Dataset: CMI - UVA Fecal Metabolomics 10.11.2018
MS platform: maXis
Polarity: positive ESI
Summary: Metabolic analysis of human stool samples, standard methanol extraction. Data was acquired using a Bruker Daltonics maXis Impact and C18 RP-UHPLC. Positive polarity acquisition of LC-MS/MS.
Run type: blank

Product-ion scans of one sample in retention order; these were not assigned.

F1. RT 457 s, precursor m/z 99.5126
Peak m/z | relative abundance
76.9309 | 33
78.9989 | 147
83.9962 | 32
88.0039 | 394
89.0014 | 94
90.0011 | 59
92.9543 | 33
95.9516 | 37
97.0099 | 1000
98.0055 | 99

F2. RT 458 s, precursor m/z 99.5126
Peak m/z | relative abundance
78.9986 | 158
79.9987 | 45
88.0050 | 582
89.0027 | 193
90.0012 | 52
97.0095 | 1000
98.0109 | 146

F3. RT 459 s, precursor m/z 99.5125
Peak m/z | relative abundance
78.9989 | 129
83.9971 | 43
88.0048 | 456
89.0007 | 95
90.0633 | 30
92.9472 | 32
94.0024 | 38
97.0100 | 1000
98.0064 | 302

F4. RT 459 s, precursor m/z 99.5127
Peak m/z | relative abundance
79.0003 | 204
79.9961 | 90
88.0038 | 478
88.1001 | 23
89.0034 | 131
97.0099 | 1000
98.0073 | 192

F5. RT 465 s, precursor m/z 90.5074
Peak m/z | relative abundance
78.9981 | 472
88.0058 | 1000
88.5059 | 835

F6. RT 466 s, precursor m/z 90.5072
Peak m/z | relative abundance
83.9985 | 151
84.5783 | 154
88.0037 | 1000
88.5043 | 106
89.0023 | 223

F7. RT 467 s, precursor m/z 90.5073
Peak m/z | relative abundance
79.9993 | 961
87.9701 | 1000
88.0049 | 846
89.0045 | 865

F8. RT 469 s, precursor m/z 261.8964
Peak m/z | relative abundance
94.9425 | 896
115.9719 | 727
151.9877 | 519
188.9863 | 506
210.8859 | 1000
218.8872 | 662
228.9002 | 467
243.8903 | 961
251.9115 | 571
260.2076 | 688

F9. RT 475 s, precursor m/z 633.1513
Peak m/z | relative abundance
133.0883 | 37
149.0452 | 35
223.0665 | 41
225.0714 | 51
299.0633 | 45
355.0802 | 40
356.0719 | 31
373.1016 | 94
431.0980 | 73
633.1517 | 1000

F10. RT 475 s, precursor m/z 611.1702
Peak m/z | relative abundance
223.0654 | 910
225.0442 | 754
283.0324 | 375
285.0197 | 331
299.0618 | 413
355.0695 | 1000
357.0754 | 341
359.0318 | 346
371.1031 | 982
609.3610 | 450

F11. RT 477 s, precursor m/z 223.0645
Peak m/z | relative abundance
82.9387 | 308
83.0110 | 423
83.9300 | 327
100.9536 | 346
149.0932 | 308
151.0166 | 375
156.9821 | 510
169.0339 | 356
171.0364 | 442
200.9729 | 1000

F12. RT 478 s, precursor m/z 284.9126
Peak m/z | relative abundance
116.9707 | 801
192.8751 | 257
210.8863 | 639
215.8867 | 253
238.8894 | 452
243.8844 | 780
261.8969 | 1000
262.8922 | 291
263.8924 | 320
279.9032 | 593

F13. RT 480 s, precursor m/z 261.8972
Peak m/z | relative abundance
88.9292 | 808
98.9625 | 723
120.0833 | 808
153.9665 | 702
170.9986 | 787
194.0134 | 830
209.8909 | 957
233.8667 | 978
238.8816 | 1000
261.8969 | 978

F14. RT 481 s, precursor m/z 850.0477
Peak m/z | relative abundance
173.9926 | 94
185.9570 | 89
245.9368 | 112
299.9310 | 98
460.9933 | 115
544.9666 | 92
675.9637 | 112
808.0014 | 1000
809.0059 | 216
850.0474 | 148

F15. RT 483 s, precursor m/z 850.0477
Peak m/z | relative abundance
175.9884 | 92
185.9563 | 81
227.9291 | 84
246.9236 | 104
248.9181 | 96
675.9614 | 93
808.0026 | 1000
809.0024 | 113
810.0135 | 102
850.0483 | 77

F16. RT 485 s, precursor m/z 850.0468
Peak m/z | relative abundance
175.9890 | 131
241.9435 | 97
246.9232 | 112
248.9194 | 146
269.9387 | 102
337.1025 | 119
357.9608 | 87
675.9790 | 143
808.0032 | 1000
808.9993 | 181

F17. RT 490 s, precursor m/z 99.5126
Peak m/z | relative abundance
88.0051 | 405
89.0039 | 66
93.0046 | 61
97.0099 | 1000
97.0911 | 68
98.0090 | 163

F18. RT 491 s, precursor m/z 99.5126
Peak m/z | relative abundance
75.9365 | 50
78.9993 | 232
79.9908 | 42
83.9977 | 41
88.0057 | 486
90.9607 | 43
93.0033 | 42
94.0018 | 41
97.0098 | 1000
98.0039 | 238

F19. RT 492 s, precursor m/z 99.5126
Peak m/z | relative abundance
76.9328 | 47
78.9970 | 52
87.0030 | 59
88.0047 | 585
89.0031 | 146
90.0003 | 46
93.0531 | 42
93.9997 | 22
97.0098 | 1000
98.0078 | 260

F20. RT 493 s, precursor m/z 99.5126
Peak m/z | relative abundance
76.8949 | 27
76.9333 | 31
78.9987 | 157
83.9964 | 36
86.9417 | 28
88.0048 | 478
89.0027 | 114
92.9480 | 40
97.0089 | 1000
98.0022 | 85

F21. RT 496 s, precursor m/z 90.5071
Peak m/z | relative abundance
84.9935 | 207
88.0046 | 509
89.0024 | 1000

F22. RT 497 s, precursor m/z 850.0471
Peak m/z | relative abundance
80.9477 | 104
216.9592 | 55
232.9251 | 66
245.9395 | 62
248.9183 | 72
451.9280 | 52
675.9793 | 125
807.9997 | 1000
809.0095 | 151
850.0580 | 138

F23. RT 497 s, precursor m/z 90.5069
Peak m/z | relative abundance
84.9421 | 239
88.0047 | 1000
88.5047 | 726

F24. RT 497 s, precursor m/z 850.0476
Peak m/z | relative abundance
189.0000 | 58
226.9141 | 177
227.9593 | 78
283.2623 | 62
320.9187 | 71
380.0221 | 72
563.9692 | 60
675.9649 | 63
808.0012 | 1000
809.0148 | 201

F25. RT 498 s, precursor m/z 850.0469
Peak m/z | relative abundance
164.9580 | 79
167.9402 | 89
181.9599 | 59
212.9127 | 108
283.2571 | 62
563.9556 | 63
675.9848 | 65
807.9980 | 1000
809.0131 | 226
850.0399 | 145

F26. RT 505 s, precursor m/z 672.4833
Peak m/z | relative abundance
79.0655 | 385
87.0463 | 331
99.0817 | 677
108.0858 | 1000
115.0752 | 397
117.0913 | 669
137.1054 | 338
166.1300 | 622
186.1248 | 439
233.1785 | 289

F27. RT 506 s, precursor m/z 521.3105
Peak m/z | relative abundance
86.0980 | 156
116.9649 | 176
150.8442 | 144
178.9454 | 152
183.0653 | 140
281.0436 | 240
355.7299 | 148
357.1488 | 180
361.1356 | 144
521.3155 | 1000

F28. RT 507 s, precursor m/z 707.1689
Peak m/z | relative abundance
177.1196 | 148
207.0289 | 119
211.0072 | 134
225.0526 | 309
357.0726 | 190
371.1105 | 119
373.1039 | 178
431.0831 | 139
705.5546 | 134
707.1646 | 1000

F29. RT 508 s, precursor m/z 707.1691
Peak m/z | relative abundance
91.0574 | 48
223.0638 | 79
225.0475 | 87
283.0451 | 59
299.0644 | 67
355.0790 | 62
360.0389 | 83
373.0982 | 72
705.5823 | 75
707.1688 | 1000

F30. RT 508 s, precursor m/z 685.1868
Peak m/z | relative abundance
207.0315 | 419
223.0637 | 785
225.0431 | 829
267.0027 | 497
297.0807 | 389
299.0598 | 661
355.0705 | 1000
359.0309 | 349
371.1052 | 503
429.0938 | 866

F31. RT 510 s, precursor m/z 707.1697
Peak m/z | relative abundance
230.9961 | 120
266.9984 | 148
281.9657 | 116
283.0499 | 118
299.0627 | 142
357.0688 | 124
361.2866 | 122
373.1041 | 135
705.5602 | 118
707.1693 | 1000

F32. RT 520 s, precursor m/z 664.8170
Peak m/z | relative abundance
87.0422 | 144
99.0798 | 120
101.0945 | 108
108.0849 | 282
115.0759 | 104
117.0908 | 1000
157.1206 | 106
174.1161 | 93
175.1346 | 95
181.0868 | 133

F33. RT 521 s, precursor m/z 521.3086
Peak m/z | relative abundance
105.0329 | 119
123.0856 | 82
137.0634 | 79
192.1103 | 90
204.0790 | 71
237.2753 | 77
337.0905 | 71
410.1825 | 96
417.0359 | 105
521.3109 | 1000

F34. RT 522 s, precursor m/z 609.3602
Peak m/z | relative abundance
139.0406 | 82
147.1184 | 96
155.1405 | 84
163.1499 | 86
183.0614 | 75
210.1121 | 117
262.2499 | 232
295.1645 | 79
515.3342 | 86
609.3679 | 1000

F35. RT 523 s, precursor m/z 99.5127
Peak m/z | relative abundance
78.9988 | 297
83.0515 | 83
83.9964 | 65
88.0041 | 447
89.0039 | 70
93.0026 | 56
96.9602 | 100
96.9842 | 49
97.0092 | 1000
98.0060 | 455

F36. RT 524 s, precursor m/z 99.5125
Peak m/z | relative abundance
78.9993 | 162
79.9964 | 81
80.9386 | 74
83.9979 | 83
88.0036 | 530
89.0047 | 68
93.0026 | 96
97.0091 | 1000
97.9549 | 59
98.0070 | 460

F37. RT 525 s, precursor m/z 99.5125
Peak m/z | relative abundance
78.9986 | 126
85.9820 | 57
88.0042 | 445
89.0001 | 44
93.0031 | 26
97.0099 | 1000
98.0074 | 95

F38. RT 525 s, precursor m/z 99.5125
Peak m/z | relative abundance
78.9976 | 226
83.0476 | 52
83.9357 | 40
86.9406 | 63
88.0037 | 583
88.9989 | 135
97.0098 | 1000
98.0064 | 214

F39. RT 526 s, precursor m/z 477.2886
Peak m/z | relative abundance
86.0982 | 111
123.0422 | 169
127.1105 | 134
168.9939 | 134
218.0216 | 134
251.0469 | 111
305.1695 | 137
307.2377 | 118
343.8210 | 115
477.2838 | 1000

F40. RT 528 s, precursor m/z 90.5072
Peak m/z | relative abundance
84.9448 | 306
88.0043 | 685
89.0031 | 1000

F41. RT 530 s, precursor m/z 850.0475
Peak m/z | relative abundance
210.9160 | 70
227.9254 | 85
245.9380 | 83
543.9711 | 86
665.6437 | 92
675.9886 | 72
684.6359 | 95
807.9966 | 1000
809.0181 | 126
850.0568 | 143

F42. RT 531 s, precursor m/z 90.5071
Peak m/z | relative abundance
88.5072 | 1000

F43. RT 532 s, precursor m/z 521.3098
Peak m/z | relative abundance
83.0858 | 109
87.0415 | 77
153.0039 | 73
225.0462 | 155
249.1104 | 78
271.1465 | 97
279.9076 | 70
299.0588 | 82
388.7601 | 85
521.3090 | 1000

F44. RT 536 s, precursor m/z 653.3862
Peak m/z | relative abundance
117.0926 | 60
162.9149 | 55
296.8251 | 45
337.1086 | 639
338.1141 | 134
467.8045 | 53
562.5534 | 53
648.4247 | 40
651.0926 | 45
653.3871 | 1000

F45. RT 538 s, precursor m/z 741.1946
Peak m/z | relative abundance
117.0902 | 237
149.0468 | 328
225.0451 | 243
239.0948 | 350
299.0640 | 1000
300.0654 | 269
355.0719 | 308
359.0291 | 305
415.0375 | 281
503.1054 | 240

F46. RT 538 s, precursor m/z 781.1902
Peak m/z | relative abundance
207.0289 | 166
223.0618 | 143
225.0422 | 202
242.9280 | 166
268.9998 | 184
355.0756 | 152
561.9705 | 152
693.9940 | 493
779.5405 | 161
781.1871 | 1000

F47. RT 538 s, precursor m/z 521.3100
Peak m/z | relative abundance
151.1461 | 70
223.0311 | 100
225.0491 | 60
228.0952 | 63
233.9003 | 79
263.1720 | 74
271.1235 | 61
449.2009 | 58
475.2927 | 78
521.3074 | 1000

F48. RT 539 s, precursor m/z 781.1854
Peak m/z | relative abundance
150.0439 | 148
207.0334 | 232
285.0181 | 151
299.0643 | 292
300.0672 | 166
355.0697 | 181
371.1113 | 144
429.0912 | 148
693.9933 | 611
781.1873 | 1000

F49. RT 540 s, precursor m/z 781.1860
Peak m/z | relative abundance
250.9706 | 151
265.0193 | 188
268.0023 | 157
299.0638 | 220
356.0755 | 239
373.1044 | 188
429.0895 | 157
431.0881 | 139
693.9896 | 278
781.1968 | 1000

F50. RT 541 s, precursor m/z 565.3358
Peak m/z | relative abundance
107.0829 | 62
111.0792 | 62
245.2303 | 64
263.2422 | 63
264.2702 | 215
282.2809 | 172
310.3076 | 180
327.3280 | 86
548.5461 | 122
565.3352 | 1000

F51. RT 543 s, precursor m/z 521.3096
Peak m/z | relative abundance
91.0586 | 67
111.1167 | 60
139.9927 | 85
223.0687 | 105
233.0304 | 58
282.0549 | 89
415.0486 | 71
463.5090 | 58
493.2727 | 57
521.3113 | 1000

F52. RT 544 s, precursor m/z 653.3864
Peak m/z | relative abundance
81.0283 | 59
107.0892 | 64
191.0029 | 62
205.1222 | 51
223.0957 | 64
337.1057 | 891
338.1096 | 62
403.1965 | 54
585.5157 | 71
653.3861 | 1000

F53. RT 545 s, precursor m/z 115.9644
Peak m/z | relative abundance
86.0617 | 59
92.9480 | 164
94.9501 | 46
96.9018 | 60
98.0590 | 65
104.9396 | 52
110.9615 | 47
115.9641 | 1000

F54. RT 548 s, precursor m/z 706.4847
Peak m/z | relative abundance
81.0313 | 58
99.0798 | 50
108.0850 | 62
115.0743 | 110
117.0922 | 151
157.1244 | 52
175.1290 | 47
365.1396 | 123
389.2456 | 56
706.4864 | 1000

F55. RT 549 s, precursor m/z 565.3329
Peak m/z | relative abundance
81.0694 | 84
108.0840 | 98
121.0993 | 88
197.0775 | 89
264.2695 | 253
282.2796 | 192
299.3069 | 127
310.3130 | 221
327.3389 | 184
565.3338 | 1000

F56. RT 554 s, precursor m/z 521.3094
Peak m/z | relative abundance
119.9529 | 47
207.0282 | 79
223.0664 | 71
225.0442 | 65
241.8870 | 52
247.2474 | 45
251.0559 | 70
368.8743 | 49
419.0385 | 44
521.3075 | 1000

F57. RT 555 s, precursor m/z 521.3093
Peak m/z | relative abundance
181.1172 | 45
189.0198 | 58
209.0857 | 51
223.0633 | 100
224.0704 | 61
225.0413 | 83
299.0654 | 111
300.0787 | 60
361.0253 | 59
521.3104 | 1000

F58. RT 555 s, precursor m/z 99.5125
Peak m/z | relative abundance
78.9995 | 171
88.0058 | 244
89.0009 | 219
90.0032 | 87
97.0103 | 1000
97.1081 | 81
98.0084 | 266

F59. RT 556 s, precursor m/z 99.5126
Peak m/z | relative abundance
79.0011 | 148
80.0000 | 73
88.0035 | 395
89.0008 | 112
97.0095 | 1000
97.9941 | 70

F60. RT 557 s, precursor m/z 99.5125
Peak m/z | relative abundance
83.9333 | 49
87.0045 | 115
88.0042 | 869
97.0086 | 1000
98.0057 | 134
